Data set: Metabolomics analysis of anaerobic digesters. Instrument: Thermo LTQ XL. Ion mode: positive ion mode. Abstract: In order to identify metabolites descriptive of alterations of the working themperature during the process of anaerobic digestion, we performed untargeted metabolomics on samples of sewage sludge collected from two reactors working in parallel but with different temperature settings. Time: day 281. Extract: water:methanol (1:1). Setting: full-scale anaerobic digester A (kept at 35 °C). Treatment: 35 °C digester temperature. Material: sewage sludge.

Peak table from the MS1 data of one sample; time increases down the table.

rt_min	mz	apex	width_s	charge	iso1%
15.05	242.087	2.2e4	20	-	-
15.05	309.098	1.4e4	8	-	-
15.05	139.992	1.2e4	15	-	-
15.05	158.000	1.1e4	10	-	-
15.05	98.966	9.8e3	4	-	-
15.05	124.024	9.0e3	8	-	-
15.05	199.982	8.2e3	7	-	-
15.06	200.018	5.8e4	23	-	-
15.06	260.957	9.3e3	9	-	-
15.08	104.107	1.9e4	33	-	-
15.08	96.921	1.5e4	12	-	-
15.11	256.948	1.8e4	15	-	-
15.11	164.100	1.3e4	17	-	-
15.11	159.015	1.0e4	12	-	-
15.11	199.180	9.1e3	7	-	-
15.12	98.975	3.9e4	6	-	-
15.12	257.967	1.7e4	12	-	-
15.12	213.934	1.7e4	44	-	-
15.12	200.105	1.1e4	29	-	-
15.12	243.287	8.2e3	6	-	-
15.14	240.015	2.8e4	14	-	-
15.14	167.110	1.4e4	16	-	-
15.14	455.347	1.3e4	27	-	-
15.15	286.106	1.4e4	21	-	-
15.15	60.057	1.4e4	19	-	-
15.15	286.108	1.2e4	6	-	-
15.15	66.149	1.1e4	208	-	-
15.15	197.960	9.8e3	14	-	-
15.17	164.106	8.2e4	6	-	-
15.17	164.079	1.6e4	30	-	-
15.17	107.031	1.4e4	23	-	-
15.17	268.103	1.3e4	36	-	-
15.17	200.010	1.1e4	9	-	-
15.17	149.117	9.6e3	6	-	-
15.17	185.046	9.0e3	25	-	-
15.17	300.024	7.9e3	12	-	-
15.18	105.042	2.4e4	6	-	-
15.18	59.073	9.0e3	35	-	-
15.20	286.119	2.0e4	7	-	-
15.20	164.140	1.4e4	20	-	-
15.20	140.004	1.3e4	8	-	-
15.21	130.158	1.4e5	83	-	-
15.22	98.975	4.1e4	6	-	-
15.22	286.482	7.8e3	8	-	-
15.24	200.063	8.5e3	18	-	-
15.27	123.091	3.7e5	6	-	-
15.27	118.086	1.6e4	8	-	-
15.27	222.026	1.1e4	21	-	-
15.27	61.047	1.0e4	4	-	-
15.28	287.116	9.1e4	33	-	-
15.28	164.106	6.9e4	7	-	-
15.28	301.984	1.5e4	20	-	-
15.28	320.978	1.4e4	28	-	-
15.28	139.992	1.3e4	18	-	-
15.28	199.180	1.2e4	6	-	-
15.28	325.068	1.0e4	7	-	-
15.28	158.153	8.9e3	15	-	-
15.28	398.988	8.1e3	8	-	-
15.30	193.142	9.9e3	34	-	-
15.30	242.003	8.7e3	5	-	-
15.30	99.091	8.0e3	10	-	-
15.31	200.015	1.6e4	8	-	-
15.31	139.990	1.2e4	15	-	-
15.31	262.041	1.2e4	28	-	-
15.31	162.989	1.0e4	6	-	-
15.31	218.150	9.1e3	9	-	-
15.31	420.971	8.7e3	8	-	-
15.33	435.251	1.8e4	14	-	-
15.33	325.072	1.6e4	15	-	-
15.33	256.952	1.5e4	14	-	-
15.33	158.986	1.3e4	20	-	-
15.33	83.060	1.1e4	17	-	-
15.33	243.287	9.2e3	19	-	-
15.34	81.987	4.4e4	26	-	-
15.34	166.112	1.5e4	9	-	-
15.34	164.140	1.4e4	7	-	-
15.34	502.372	1.2e4	12	-	-
15.34	199.982	1.1e4	12	-	-
15.34	164.121	1.0e4	7	-	-
15.34	207.159	9.6e3	4	-	-
15.36	98.975	4.1e4	17	-	-
15.36	212.086	1.1e4	12	-	-
15.36	98.964	1.0e4	9	-	-
15.36	157.998	9.4e3	20	-	-
15.36	219.013	8.8e3	5	-	-
15.37	164.114	5.0e4	6	-	-
15.37	200.019	4.3e4	27	1	21
15.39	257.967	1.3e4	14	-	-
15.39	286.106	1.2e4	5	-	-
15.39	194.694	1.0e4	41	-	-
15.39	199.180	9.9e3	4	-	-
15.40	114.091	2.1e4	12	-	-
15.40	124.087	1.1e4	9	-	-
15.40	512.929	8.1e3	6	-	-
15.42	246.206	2.0e4	11	-	-
15.43	164.106	5.8e4	7	-	-
15.43	153.090	1.2e4	10	-	-
15.45	196.952	3.3e5	4	-	-
15.45	286.121	1.2e4	9	-	-
15.45	267.171	1.1e4	11	-	-
15.46	138.938	1.7e4	84	-	-
15.46	185.021	1.1e4	9	-	-
15.46	124.095	1.0e4	16	-	-
15.48	158.012	2.8e5	12	-	-
15.48	164.107	7.8e4	11	-	-
15.48	241.528	2.6e4	6	-	-
15.48	356.472	1.7e4	10	-	-
15.48	288.117	1.2e4	22	-	-
15.48	164.140	1.1e4	8	-	-
15.49	200.028	3.4e4	13	-	-
15.49	435.250	2.3e4	55	-	-
15.49	98.000	9.1e3	18	-	-
15.51	218.974	9.5e3	11	-	-
15.51	223.010	8.4e3	12	-	-
15.52	98.975	2.8e4	5	-	-
15.52	105.042	2.6e4	44	-	-
15.52	61.047	1.4e4	19	-	-
15.54	88.075	1.4e5	153	-	-
15.55	180.978	2.0e5	18	1	5
15.55	326.067	1.9e4	48	-	-
15.55	82.026	1.4e4	36	-	-
15.55	436.944	1.3e4	12	-	-
15.55	193.142	9.2e3	18	-	-
15.55	98.965	8.2e3	7	-	-
15.57	287.116	7.5e4	9	-	-
15.57	572.942	9.3e3	13	-	-
15.58	164.116	2.3e4	21	-	-
15.58	191.022	1.4e4	13	-	-
15.58	356.472	1.2e4	14	-	-
15.60	164.107	6.3e4	11	-	-
15.60	309.098	1.2e4	18	-	-
15.60	199.180	1.0e4	7	-	-
15.61	286.118	2.6e4	6	-	-
15.61	139.992	8.6e3	5	-	-
15.62	567.329	9.2e3	14	-	-
15.64	287.116	6.9e4	5	-	-
15.64	104.992	3.1e4	10	-	-
15.64	303.068	9.0e3	16	-	-
15.65	130.158	1.7e5	91	-	-
15.65	120.966	1.0e5	79	-	-
15.65	243.287	1.6e4	15	-	-
15.65	194.692	1.0e4	53	-	-
15.65	306.263	9.9e3	15	-	-
15.65	98.000	9.0e3	5	-	-
15.67	164.120	1.3e4	26	-	-
15.67	182.991	1.3e4	33	-	-
15.67	302.305	9.4e3	5	-	-
15.67	163.132	8.5e3	13	-	-
15.68	286.107	1.1e4	7	-	-
15.68	109.076	8.3e3	21	-	-
15.70	81.987	4.9e4	45	-	-
15.70	90.525	9.2e3	18	-	-
15.71	98.975	3.3e4	10	-	-
15.71	200.014	1.5e4	12	-	-
15.71	155.154	8.9e3	21	-	-
15.73	104.992	3.3e4	15	-	-
15.73	207.159	1.0e4	22	-	-
15.74	287.116	7.3e4	11	-	-
15.74	256.951	1.6e4	8	-	-
15.74	131.162	1.6e4	25	-	-
15.74	98.974	1.3e4	14	-	-
15.74	420.280	9.9e3	29	-	-
15.76	81.520	1.8e4	6	-	-
15.76	256.947	1.5e4	9	-	-
15.76	358.368	1.1e4	6	-	-
15.76	260.957	1.0e4	8	-	-
15.76	223.010	9.8e3	29	-	-
15.76	228.493	8.5e3	8	-	-
15.76	172.907	8.2e3	21	-	-
15.77	201.019	1.1e4	5	-	-
15.77	267.172	9.9e3	8	-	-
15.79	180.978	1.6e5	45	-	-
15.79	301.008	9.1e3	12	-	-
15.80	165.109	2.2e5	6	-	-
15.80	101.071	4.7e4	52	-	-
15.80	200.031	1.3e4	14	-	-
15.80	83.060	9.7e3	28	-	-
15.80	185.021	9.0e3	14	-	-
15.82	164.114	5.1e4	8	-	-
15.82	112.895	2.0e4	31	-	-
15.82	199.180	1.2e4	17	-	-
15.82	307.488	1.2e4	13	-	-
15.82	321.957	1.2e4	20	-	-
15.82	320.978	7.9e3	4	-	-
15.83	200.030	1.4e4	14	-	-
15.85	200.019	3.5e4	12	-	-
15.85	286.119	2.4e4	4	-	-
15.85	286.122	1.1e4	5	-	-
15.85	82.026	9.2e3	16	-	-
15.86	411.321	1.1e4	7	-	-
15.86	197.955	9.6e3	10	-	-
15.88	259.060	1.4e4	8	-	-
15.88	193.143	1.2e4	20	-	-
15.89	165.109	2.2e5	6	1	6
15.89	200.042	1.4e4	22	-	-
15.89	59.053	8.1e3	14	-	-
15.89	436.945	8.0e3	18	-	-
15.89	139.998	8.0e3	5	-	-
15.91	200.026	4.0e4	9	-	-
15.91	325.072	1.8e4	36	-	-
